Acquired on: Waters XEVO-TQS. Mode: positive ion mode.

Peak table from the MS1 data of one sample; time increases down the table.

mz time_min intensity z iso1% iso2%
238.132 4.44 3.1e6 - - -
196.764 4.44 3.1e6 - - -
82.900 4.44 3.0e6 - - -
128.819 4.44 2.9e6 - - -
174.095 4.44 2.9e6 - - -
125.360 4.44 2.7e6 - - -
199.454 4.44 2.4e6 - - -
124.976 4.44 2.3e6 - - -
181.075 4.47 3.6e7 - - -
181.331 4.47 3.0e7 - - -
179.474 4.47 2.9e7 - - -
60.100 4.47 2.6e7 - - -
59.651 4.47 2.2e7 - - -
60.292 4.47 2.1e7 - - -
179.538 4.47 1.7e7 - - -
181.523 4.47 1.4e7 - - -
179.602 4.47 1.3e7 - - -
145.533 4.47 1.0e7 - - -
181.587 4.47 9.7e6 - - -
162.376 4.47 9.1e6 - - -
56.001 4.47 7.9e6 - - -
178.386 4.47 7.0e6 - - -
144.252 4.47 6.9e6 - - -
83.156 4.47 4.8e6 - - -
178.321 4.47 4.4e6 - - -
61.060 4.47 4.1e6 - - -
279.626 4.47 3.8e6 - - -
453.915 4.47 3.7e6 - - -
453.979 4.47 3.7e6 - - -
173.775 4.47 3.5e6 - - -
164.425 4.47 3.5e6 - - -
82.836 4.47 3.3e6 - - -
163.464 4.47 3.3e6 - - -
147.647 4.47 2.8e6 - - -
284.749 4.47 2.6e6 - - -
124.912 4.47 2.5e6 - - -
188.247 4.47 2.0e6 - - -
59.203 4.50 3.8e7 - - -
58.691 4.50 3.8e7 - - -
59.331 4.50 3.6e7 - - -
